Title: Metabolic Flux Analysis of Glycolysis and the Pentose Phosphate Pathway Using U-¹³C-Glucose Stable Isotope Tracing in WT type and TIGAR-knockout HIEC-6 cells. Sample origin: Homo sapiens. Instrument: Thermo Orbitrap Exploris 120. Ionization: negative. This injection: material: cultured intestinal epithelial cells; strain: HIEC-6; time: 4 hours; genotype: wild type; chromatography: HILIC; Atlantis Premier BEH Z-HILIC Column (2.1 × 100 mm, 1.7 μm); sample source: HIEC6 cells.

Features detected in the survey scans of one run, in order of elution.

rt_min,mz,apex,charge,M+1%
7.12,322.0581,3.6e5,-,-
7.12,321.0602,1.6e5,1,14
7.13,177.9031,4.2e5,-,-
7.13,227.1014,2.0e5,-,-
7.13,135.8948,9.2e5,-,-
7.13,114.9341,8.4e5,-,-
7.14,261.0391,1.5e5,-,-
7.15,192.9114,1.6e6,-,-
7.15,236.9528,9.6e5,1,4
7.15,196.9027,6.8e5,-,-
7.15,194.9002,2.0e5,-,-
7.15,237.9528,1.9e5,-,-
7.15,117.9287,1.8e6,-,-
7.15,118.9269,4.8e5,-,-
7.15,132.9002,4.2e5,-,-
7.15,201.0709,2.1e5,-,-
7.16,177.8953,1.7e5,-,-
7.17,191.9839,5.2e5,-,-
7.17,99.9257,4.0e5,-,-
7.17,194.9011,1.9e5,-,-
7.18,118.9269,4.3e5,-,-
7.18,194.9117,2.1e5,-,-
7.19,176.8953,1.1e6,-,-
7.21,194.9095,3.7e5,-,-
7.22,190.9860,2.1e5,-,-
7.22,137.8919,3.4e5,-,-
7.22,117.9287,1.8e6,-,-
7.22,141.0169,1.1e6,-,-
7.22,135.8948,9.6e5,-,-
7.22,118.9269,4.9e5,1,7
7.22,132.9002,4.3e5,-,-
7.22,248.9732,1.5e5,-,-
7.23,191.9839,4.7e5,-,-
7.24,145.0983,5.9e5,-,-
7.25,141.0169,1.1e6,-,-
7.25,191.9839,5.0e5,-,-
7.25,96.9696,2.6e5,-,-
7.26,176.8953,8.7e5,-,-
7.26,78.9590,2.5e5,-,-
7.26,99.9257,3.4e5,-,-
7.27,132.9002,4.6e5,-,-
7.27,194.9094,3.4e5,-,-
7.27,194.9126,1.7e5,-,-
7.28,135.8948,9.8e5,-,-
7.28,117.9287,1.6e6,-,-
7.28,158.9391,8.5e5,-,-
7.28,118.9269,4.3e5,-,-
7.28,78.9590,2.5e5,-,-
7.28,194.9002,1.7e5,-,-
7.28,98.9490,1.6e5,-,-
7.29,236.9712,1.0e6,-,-
7.29,141.0171,1.0e6,-,-
7.30,135.8948,9.7e5,-,-
7.31,158.9391,8.2e5,-,-
7.32,78.9590,2.3e5,-,-
7.32,168.9897,4.7e5,-,-
7.33,118.9269,4.2e5,-,-
7.33,194.9090,3.7e5,-,-
7.33,137.8919,3.4e5,-,-
7.36,199.8510,2.8e5,-,-
7.36,176.8953,7.3e5,-,-
7.36,132.9002,4.7e5,-,-
7.37,99.9257,3.4e5,-,-
7.38,158.9391,8.0e5,-,-
7.38,217.8539,1.2e6,-,-
7.38,132.9005,3.2e5,-,-
7.39,192.9114,8.5e5,-,-
7.39,276.8205,2.5e5,-,-
7.39,191.9838,4.6e5,-,-
7.39,292.8367,2.3e5,1,21
7.40,211.9292,1.8e5,-,-
7.40,135.8948,9.1e5,-,-
7.41,141.0169,1.1e6,-,-
7.41,211.9291,2.0e5,-,-
7.41,158.9391,8.1e5,1,2
7.42,234.8722,1.7e5,-,-
7.42,237.8712,1.9e5,-,-
7.43,99.9257,3.3e5,-,-
7.43,240.8707,2.7e5,-,-
7.44,238.8701,2.0e5,-,-
7.44,296.8293,1.6e5,-,-
7.44,191.9839,4.9e5,-,-
7.44,137.8918,3.0e5,-,-
7.45,114.9343,6.2e5,-,-
7.45,236.9712,1.1e6,-,-
7.45,176.8953,6.0e5,-,-
7.45,295.8311,5.7e5,-,-
7.45,337.7965,1.7e5,-,-
7.45,338.7953,1.8e5,-,-
7.47,191.9839,4.8e5,-,-
7.47,340.7960,2.5e5,1,19
7.47,78.9590,2.1e5,-,-
7.48,141.0169,1.1e6,-,-
7.48,158.9391,8.3e5,-,-
7.48,118.9269,3.8e5,1,4
7.48,99.9257,2.9e5,-,-
7.50,190.9860,1.7e5,-,-
7.50,168.9896,4.4e5,-,-
7.51,194.9094,2.1e5,1,19
7.52,141.0169,1.1e6,-,-
7.53,158.9391,7.6e5,-,-
7.55,223.0283,5.4e5,-,-
7.56,99.9257,3.0e5,-,-
7.56,135.8948,8.9e5,-,-
7.56,192.9114,7.0e5,-,-
7.57,211.9292,2.3e5,-,-
7.57,158.9391,8.1e5,-,-
7.57,191.9839,4.5e5,-,-
7.59,118.9269,4.0e5,-,-
7.59,99.9257,3.0e5,-,-
7.59,78.9590,1.8e5,-,-
7.60,176.8953,5.9e5,-,-
7.60,137.8918,3.1e5,-,-
7.60,236.9713,9.9e5,-,-
7.61,78.9590,2.1e5,-,-
7.62,199.8510,2.4e5,-,-
7.62,117.9287,1.5e6,-,-
7.63,141.0169,1.0e6,-,-
7.63,158.9391,8.1e5,-,-
7.63,191.9838,4.1e5,-,-
7.64,192.9114,6.8e5,-,-
7.67,118.9269,3.8e5,-,-
7.67,199.8510,2.2e5,-,-
7.67,158.9391,7.8e5,-,-
7.67,176.8953,5.3e5,-,-
7.67,99.9257,2.9e5,-,-
7.68,191.9838,4.4e5,-,-
7.69,137.8918,2.9e5,1,8
7.69,116.9725,2.7e5,-,-
7.69,99.9257,2.9e5,-,-
7.69,201.0255,1.9e5,-,-
7.70,190.9860,1.8e5,-,-
7.70,238.8357,1.9e5,-,-
7.71,141.0169,1.1e6,-,-
7.71,192.9114,6.3e5,-,-
7.73,194.9095,1.7e5,1,18
7.73,158.9391,9.0e5,-,-
7.73,176.8953,5.8e5,-,-
7.74,141.0169,1.1e6,-,-
7.74,192.9114,6.3e5,-,-
7.75,78.9590,1.9e5,-,-
7.77,137.8918,2.9e5,-,-
7.78,195.9058,1.8e6,-,-
7.79,158.9391,8.5e5,-,-
7.79,99.9257,2.9e5,-,-
7.80,78.9590,1.8e5,-,-
7.82,132.9005,3.2e5,-,-
7.82,194.9090,2.5e5,-,-
7.82,135.8948,7.5e5,-,-
7.83,195.9058,1.8e6,-,-
7.85,99.9257,3.1e5,-,-
7.85,192.9114,5.8e5,-,-
7.87,135.8948,8.3e5,-,-
7.87,211.9292,2.3e5,-,-
7.87,141.0169,1.1e6,-,-
7.87,158.9391,8.5e5,-,-
7.89,195.9058,1.6e6,-,-
7.90,137.8918,3.0e5,-,-
7.92,176.8953,4.4e5,-,-
7.92,192.9114,5.9e5,-,-
7.92,99.9257,3.1e5,-,-
7.92,114.9341,6.6e5,-,-
7.92,118.9269,3.5e5,-,-
7.92,116.9725,3.3e5,-,-
7.95,168.9894,5.4e5,-,-
7.95,191.9838,4.1e5,-,-
7.95,194.9095,1.6e5,1,19
7.97,158.9391,8.4e5,-,-
7.97,192.9114,5.7e5,-,-
7.97,137.8918,2.9e5,-,-
7.97,176.8953,4.6e5,-,-
7.98,233.8671,2.3e5,-,-
7.99,192.9114,5.5e5,-,-
8.00,195.9058,1.5e6,-,-
8.00,158.9391,8.2e5,-,-
8.00,192.9114,5.5e5,-,-
8.01,118.9269,3.4e5,-,-
8.03,195.9058,1.5e6,-,-
8.03,192.9114,5.1e5,-,-
8.04,217.8539,6.7e5,-,-
8.04,201.0255,2.1e5,-,-
8.05,137.8918,2.6e5,-,-
8.05,199.8510,1.6e5,-,-
8.06,217.8539,6.6e5,-,-
8.06,192.9114,5.4e5,-,-
8.06,176.8953,4.1e5,-,-
8.06,191.9838,3.5e5,-,-
8.06,158.9391,8.3e5,-,-
8.08,194.9092,1.6e5,-,-
8.09,168.9893,5.0e5,-,-
8.09,195.9058,1.5e6,-,-
8.09,117.9287,1.3e6,-,-
8.09,192.9114,5.4e5,-,-
8.10,135.8948,7.2e5,-,-
8.10,191.9838,3.3e5,-,-
8.11,141.0169,1.1e6,-,-
8.11,199.8510,1.5e5,-,-
8.11,135.8948,7.8e5,-,-
8.12,176.8956,3.5e5,-,-
8.13,158.9391,8.6e5,-,-
8.13,168.9894,5.3e5,-,-
8.15,195.9058,1.4e6,-,-
8.15,141.0169,1.1e6,-,-
8.15,137.8918,2.6e5,-,-
8.16,236.9713,7.9e5,-,-
8.17,191.9838,3.3e5,-,-
8.18,223.0283,7.4e5,-,-
8.18,99.9257,2.6e5,-,-
8.20,137.8918,2.4e5,-,-
8.21,99.9257,2.7e5,-,-
8.21,195.9058,1.2e6,-,-
8.23,158.9391,7.9e5,-,-
8.23,191.9838,3.2e5,-,-
8.25,195.9058,1.2e6,-,-
8.25,192.9114,4.4e5,-,-
8.25,137.8918,2.6e5,-,-
8.25,158.9391,8.5e5,-,-
8.29,92.9280,1.9e5,-,-
8.29,141.0169,1.1e6,1,6
8.30,192.9114,4.1e5,-,-
8.30,116.9725,3.7e5,-,-
8.32,135.8948,8.2e5,-,-
8.32,176.8953,3.5e5,-,-
8.32,118.9269,3.4e5,-,-
8.33,158.9391,8.0e5,-,-
8.34,192.9114,3.8e5,-,-
8.34,191.9838,3.0e5,1,9
8.35,195.9058,1.1e6,-,-
8.35,137.8918,2.8e5,-,-
8.35,135.8949,6.7e5,-,-
8.36,114.9341,5.7e5,-,-
8.37,176.8953,3.1e5,-,-
8.38,73.0295,2.0e5,-,-
8.39,141.0169,1.0e6,-,-
8.40,191.9838,2.7e5,-,-
8.40,176.8957,2.6e5,-,-
8.41,99.9257,2.6e5,-,-
8.41,191.9838,2.8e5,-,-
8.42,168.9894,6.0e5,-,-
8.43,135.8948,6.9e5,-,-
8.43,137.8918,2.5e5,-,-
8.44,92.9280,2.1e5,-,-
8.45,141.0169,9.8e5,-,-
8.47,137.8918,2.7e5,1,10
8.47,194.9090,1.8e5,-,-
8.50,141.0169,9.7e5,-,-
8.50,135.8948,8.0e5,-,-
8.50,192.9114,3.4e5,-,-
8.51,195.9058,8.6e5,-,-
8.52,168.9894,6.1e5,-,-
8.53,137.8918,2.5e5,-,-
8.53,119.9470,1.8e5,-,-
8.53,163.8403,1.6e5,-,-
8.54,120.0316,1.8e5,-,-
8.56,192.9114,3.0e5,-,-
8.56,165.8373,1.6e5,-,-
8.57,158.9391,7.7e5,-,-
8.57,176.8953,2.4e5,-,-
8.57,137.8918,2.7e5,-,-
8.58,191.9838,2.4e5,-,-
8.59,192.9114,2.9e5,-,-
8.59,94.9251,1.6e5,-,-
8.59,158.9391,8.1e5,-,-
8.60,117.9287,1.1e6,-,-
8.62,158.9391,8.6e5,-,-
8.62,160.9360,2.2e5,-,-
8.62,229.9298,2.3e5,-,-
8.63,118.9269,3.1e5,-,-
8.63,94.9251,1.6e5,-,-
8.64,137.8918,2.8e5,-,-
8.64,165.8373,2.1e5,-,-
8.64,85.0043,1.9e5,-,-
8.66,119.9470,2.2e5,-,-
8.66,73.0295,2.0e5,-,-
8.66,158.9391,8.7e5,-,-
8.67,73.0295,1.9e5,-,-
8.67,211.9292,1.6e5,-,-
8.68,165.8373,2.5e5,-,-
8.69,191.9838,2.1e5,-,-
8.69,192.9114,2.8e5,-,-
8.70,137.8918,2.5e5,-,-
8.70,154.9474,1.5e5,-,-
8.71,135.8949,6.5e5,-,-
8.71,73.0295,1.9e5,-,-
8.72,158.9391,8.2e5,-,-
8.72,119.9470,2.2e5,-,-
8.73,168.9894,6.3e5,-,-
8.73,163.8403,2.7e5,-,-
8.73,137.8919,2.5e5,-,-
8.75,154.9474,1.6e5,-,-
8.75,158.9391,9.1e5,-,-
8.75,94.9251,1.9e5,-,-
8.75,191.9838,1.8e5,-,-
8.76,141.0169,9.3e5,-,-
8.76,158.9391,8.5e5,-,-
8.76,163.8403,2.7e5,-,-
8.77,73.0295,1.9e5,-,-
8.77,94.9250,1.7e5,-,-
8.78,168.9894,6.7e5,-,-
8.78,119.9470,2.6e5,-,-
8.78,141.0169,8.8e5,-,-
8.78,94.9251,1.9e5,-,-
8.79,158.9391,8.9e5,-,-
8.79,271.9404,2.0e5,-,-
8.81,163.8403,3.1e5,-,-
8.81,159.9392,1.9e5,-,-
8.82,114.9493,1.7e5,-,-
8.82,119.9470,2.8e5,-,-
8.83,135.8949,6.6e5,-,-
8.83,137.8918,2.5e5,-,-
8.86,234.9758,9.2e5,-,-
8.87,146.9660,1.6e5,-,-
8.87,137.8918,2.4e5,-,-
8.87,94.9250,2.2e5,-,-
8.88,168.9893,6.8e5,-,-
8.88,236.9713,3.5e5,-,-
8.89,163.8406,3.7e5,-,-
8.89,154.9474,2.0e5,-,-
8.89,158.9391,9.5e5,-,-
8.89,114.9341,5.4e5,-,-
8.90,235.9737,1.1e6,-,-
8.90,119.9470,2.9e5,-,-
8.90,141.0169,8.4e5,-,-
8.91,146.9660,1.9e5,-,-
8.92,141.0169,9.1e5,-,-
8.92,114.9341,5.3e5,-,-
8.93,135.8948,7.3e5,-,-
8.93,132.9002,3.3e5,-,-
8.93,94.9251,2.1e5,-,-
8.93,167.8344,1.5e5,-,-
8.94,114.9343,5.4e5,-,-
8.94,92.9280,3.4e5,-,-
8.95,163.8403,4.6e5,-,-
8.95,118.9269,3.2e5,-,-
8.95,119.9470,3.0e5,-,-
8.95,167.8344,1.6e5,-,-
8.95,101.0608,1.5e5,-,-
8.97,158.9393,9.9e5,1,2
8.97,141.0169,8.3e5,-,-
8.97,234.8199,2.0e5,-,-
8.98,223.0284,1.6e6,-,-
8.98,135.8948,7.3e5,-,-
8.98,114.9343,5.0e5,-,-
8.99,220.9136,1.5e5,-,-
8.99,141.0169,9.1e5,-,-
8.99,119.9470,3.1e5,-,-
8.99,73.0295,2.1e5,-,-
9.00,163.8403,5.2e5,-,-
9.00,94.9251,2.2e5,-,-
9.01,136.8917,1.8e6,-,-
9.01,117.9287,1.2e6,-,-
9.01,217.8539,4.1e5,-,-
9.02,158.9391,1.0e6,-,-
9.02,159.9392,2.3e5,-,-
9.02,146.9660,2.1e5,-,-
9.03,135.8948,7.0e5,-,-
9.03,119.9470,3.4e5,-,-
9.04,165.8373,5.0e5,-,-
9.04,141.0169,8.5e5,-,-
9.05,146.9660,2.1e5,-,-
9.05,73.0295,2.0e5,-,-
9.06,136.8917,1.8e6,-,-
9.06,158.9391,9.8e5,-,-
9.06,168.9894,7.6e5,-,-
9.06,156.9210,1.7e5,-,-
9.07,256.8463,3.5e5,-,-
9.07,281.2486,2.2e5,-,-
9.08,136.8917,1.8e6,-,-
9.08,117.9287,1.2e6,-,-
9.08,158.9391,1.0e6,1,3
9.08,135.8948,6.8e5,-,-
9.08,168.9893,6.9e5,-,-
9.08,114.9343,5.0e5,-,-
9.08,119.9470,3.0e5,-,-
9.09,209.8227,2.3e5,-,-
9.09,136.8917,1.7e6,-,-
9.10,146.9660,2.3e5,-,-
9.10,114.9341,5.3e5,-,-
9.10,167.8344,1.8e5,-,-
9.11,158.9391,1.0e6,-,-
9.11,168.9894,7.3e5,-,-
9.11,119.9470,3.1e5,-,-
9.12,141.0169,8.8e5,-,-
9.12,101.0608,1.7e5,-,-
9.13,253.2173,2.1e5,-,-
9.13,163.8403,5.5e5,-,-
9.14,119.9470,3.2e5,-,-
9.14,142.9249,1.8e5,-,-
9.14,168.9894,7.4e5,-,-
9.14,92.9280,3.4e5,-,-
9.15,136.8917,1.8e6,-,-
9.15,135.8948,7.1e5,-,-
9.16,119.9470,3.1e5,-,-
9.17,165.8373,5.6e5,-,-
9.17,141.0169,8.7e5,-,-
9.18,223.0284,1.8e6,-,-
9.18,158.9391,1.1e6,-,-
9.18,119.9470,3.2e5,-,-
9.18,154.9474,2.3e5,-,-
9.18,94.9251,2.3e5,-,-
